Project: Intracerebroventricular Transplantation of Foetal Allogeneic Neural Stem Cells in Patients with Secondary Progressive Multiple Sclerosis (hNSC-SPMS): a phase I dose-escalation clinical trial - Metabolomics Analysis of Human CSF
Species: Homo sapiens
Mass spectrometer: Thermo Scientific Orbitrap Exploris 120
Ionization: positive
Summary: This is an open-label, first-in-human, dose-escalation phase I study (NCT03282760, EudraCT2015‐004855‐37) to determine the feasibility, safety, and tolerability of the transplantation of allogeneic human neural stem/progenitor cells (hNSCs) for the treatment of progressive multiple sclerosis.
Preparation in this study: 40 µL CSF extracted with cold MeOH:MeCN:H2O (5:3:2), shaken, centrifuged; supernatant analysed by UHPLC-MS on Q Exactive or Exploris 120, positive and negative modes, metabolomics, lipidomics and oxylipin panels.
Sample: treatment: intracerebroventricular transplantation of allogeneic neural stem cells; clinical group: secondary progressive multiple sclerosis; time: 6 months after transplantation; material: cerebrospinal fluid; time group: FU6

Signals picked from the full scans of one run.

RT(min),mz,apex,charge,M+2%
2.09,669.175,4.3e4,-,-
2.09,731.607,3.7e4,-,-
2.09,309.086,1.8e5,-,-
2.09,287.104,1.5e5,-,-
2.09,90.008,9.4e4,-,-
2.09,231.093,9.0e4,-,-
2.09,149.023,7.5e4,-,-
2.09,214.253,5.8e4,-,-
2.09,929.267,4.8e4,-,-
2.10,539.145,2.4e5,-,-
2.10,804.265,2.3e5,1,48
2.10,521.136,1.9e5,-,-
2.10,545.097,9.7e4,1,-
2.10,385.183,7.3e4,-,-
2.10,543.100,3.7e5,-,-
2.10,136.022,2.7e5,-,-
2.10,270.316,2.4e5,-,-
2.10,540.141,1.5e5,1,-
2.10,802.248,6.2e4,-,-
2.10,112.520,5.0e4,-,-
2.10,307.152,4.5e4,-,-
2.10,257.174,4.4e4,-,-
2.10,241.216,4.3e4,-,-
2.10,790.248,3.7e4,-,-
2.11,261.110,4.8e5,1,-
2.11,413.266,3.2e5,1,-
2.11,536.165,1.5e5,-,-
2.11,406.338,1.2e5,2,-
2.11,522.119,1.2e5,-,-
2.11,397.325,8.9e4,-,-
2.11,155.143,4.6e4,-,-
2.11,273.242,4.1e4,-,-
2.11,163.075,4.0e4,-,-
2.11,925.271,5.6e5,-,-
2.11,374.326,8.9e4,-,-
2.11,155.107,6.8e4,-,-
2.11,435.235,5.7e4,-,-
2.11,85.076,3.3e5,-,-
2.11,215.052,6.8e4,-,-
2.12,113.071,5.2e5,-,-
2.12,159.969,3.0e5,-,-
2.12,191.164,1.3e5,-,-
2.12,167.107,9.7e4,-,-
2.12,498.901,5.9e5,1,-
2.12,810.599,2.0e5,1,-
2.12,540.890,1.5e5,-,-
2.12,472.902,1.4e5,-,-
2.12,284.910,1.3e5,-,-
2.12,556.860,1.1e5,-,-
2.12,508.857,9.4e4,-,-
2.12,354.895,8.4e4,-,-
2.12,746.606,7.7e4,-,-
2.12,338.965,7.0e4,-,-
2.12,624.848,6.7e4,-,-
2.12,770.851,6.5e4,-,-
2.12,139.112,5.9e4,-,-
2.12,542.928,5.7e4,-,-
2.12,838.839,4.8e4,-,-
2.12,395.204,3.9e4,-,-
2.12,168.919,3.8e4,-,-
2.12,252.876,3.6e4,-,-
2.13,463.131,6.9e5,-,-
2.13,304.894,6.4e5,-,-
2.13,270.978,5.5e5,-,-
2.13,80.948,5.4e5,-,-
2.13,225.043,5.0e5,-,-
2.13,140.068,4.0e5,-,-
2.13,218.920,3.7e5,-,-
2.13,297.082,3.3e5,-,-
2.13,352.898,3.1e5,-,-
2.13,566.889,2.8e5,-,-
2.13,180.990,2.7e5,-,-
2.13,440.869,2.6e5,-,-
2.13,372.882,2.6e5,-,-
2.13,420.885,2.5e5,-,-
2.13,760.586,2.1e5,-,-
2.13,803.171,2.1e5,-,-
2.13,804.171,1.8e5,1,37
2.13,835.667,1.8e5,1,-
2.13,634.876,1.7e5,-,-
2.13,249.058,1.7e5,-,-
2.13,265.090,1.7e5,-,-
2.13,782.568,1.7e5,1,-
2.13,82.945,1.7e5,-,-
2.13,488.873,1.6e5,-,-
2.13,361.036,1.6e5,-,-
2.13,186.981,1.5e5,-,-
2.13,702.864,1.4e5,-,-
2.13,511.231,1.4e5,-,-
2.13,250.038,1.4e5,-,-
2.13,608.877,1.3e5,-,-
2.13,377.023,1.3e5,-,-
2.13,181.988,1.3e5,-,-
2.13,208.032,1.2e5,-,-
2.13,833.651,1.2e5,1,-
2.13,242.925,1.1e5,-,-
2.13,138.995,1.1e5,-,-
2.13,208.040,9.9e4,-,-
2.13,474.940,9.4e4,-,-
2.13,306.894,9.4e4,-,-
2.13,422.882,9.2e4,-,-
2.13,139.963,9.0e4,-,-
2.13,183.986,8.9e4,-,-
2.13,209.946,8.9e4,-,-
2.13,384.963,8.6e4,-,-
2.13,786.602,8.5e4,1,-
2.13,406.953,8.0e4,-,-
2.13,807.635,7.6e4,1,-
2.13,226.042,7.5e4,-,-
2.13,808.584,7.3e4,-,-
2.13,576.844,7.0e4,-,-
2.13,162.907,6.9e4,-,-
2.13,256.962,5.8e4,-,-
2.13,550.845,5.8e4,-,-
2.13,249.146,5.5e4,-,-
2.13,490.870,5.4e4,-,-
2.13,482.858,5.3e4,-,-
2.13,725.558,4.7e4,-,-
2.13,263.056,6.0e5,-,-
2.13,813.685,3.0e5,1,17
2.13,788.617,2.7e5,1,-
2.13,151.123,1.1e5,-,-
2.13,176.107,9.3e4,-,-
2.13,786.657,9.3e4,1,-
2.13,758.570,9.2e4,1,-
2.13,265.053,5.6e4,-,-
2.13,371.279,4.7e4,-,-
2.14,151.112,3.7e5,-,-
2.14,443.199,2.2e5,-,-
2.14,109.065,1.9e5,-,-
2.14,214.090,1.2e5,-,-
2.14,433.298,6.1e4,-,-
2.14,411.272,6.0e4,-,-
2.14,565.070,5.0e4,-,-
2.14,357.049,3.9e4,-,-
2.14,375.212,6.8e5,1,-
2.14,409.256,5.2e5,1,-
2.14,241.074,2.7e5,-,-
2.14,511.187,1.3e5,-,-
2.14,277.216,9.1e4,-,-
2.14,579.174,7.3e4,-,-
2.14,199.180,6.2e4,-,-
2.14,305.172,5.3e4,-,-
2.14,371.316,4.9e4,-,-
2.15,304.300,3.7e5,1,-
2.15,209.154,1.9e5,-,-
2.15,258.279,1.2e5,-,-
2.15,406.338,1.1e5,-,-
2.15,182.154,1.1e5,-,-
2.15,397.333,1.1e5,2,-
2.15,407.847,8.7e4,-,-
2.15,419.240,7.8e4,-,-
2.15,151.075,6.0e4,-,-
2.15,100.112,5.9e4,-,-
2.15,407.066,5.4e4,2,-
2.15,152.995,4.6e4,-,-
2.15,415.212,6.4e5,1,-
2.15,321.086,3.1e5,-,-
2.15,192.138,2.7e5,-,-
2.15,432.238,2.1e5,-,-
2.15,215.164,1.4e5,-,-
2.15,121.966,1.1e5,-,-
2.15,150.091,1.1e5,-,-
2.15,197.154,9.7e4,-,-
2.15,132.531,5.8e4,-,-
2.15,343.286,5.7e4,-,-
2.15,300.186,5.1e4,-,-
2.15,384.827,4.7e4,-,-
2.15,229.141,4.4e4,-,-
2.15,282.279,4.0e4,-,-
2.15,807.262,3.7e4,-,-
2.15,227.164,3.7e4,-,-
2.16,688.162,3.4e5,1,41
2.16,804.265,1.6e5,-,-
2.16,536.166,1.6e5,1,29
2.16,404.301,5.5e4,-,-
2.16,69.045,5.1e4,-,-
2.16,211.130,1.0e5,-,-
2.16,98.014,7.8e4,-,-
2.16,181.122,5.0e4,-,-
2.16,85.076,5.9e5,-,-
2.16,124.087,5.0e5,-,-
2.16,83.060,4.9e5,-,-
2.16,140.082,3.5e5,-,-
2.16,165.139,1.7e5,-,-
2.16,110.071,1.5e5,-,-
2.16,101.071,1.3e5,-,-
2.16,101.035,7.2e4,-,-
2.16,125.071,6.7e4,-,-
2.16,393.330,6.6e4,2,-
2.16,243.195,6.2e4,-,-
2.16,179.093,5.8e4,-,-
2.16,115.050,5.7e4,-,-
2.16,283.030,5.6e4,-,-
2.16,935.222,5.1e4,-,-
2.16,122.071,5.0e4,-,-
2.16,333.204,3.6e4,-,-
2.17,311.185,6.0e5,-,-
2.17,299.183,3.6e5,-,-
2.17,693.117,3.6e5,1,37
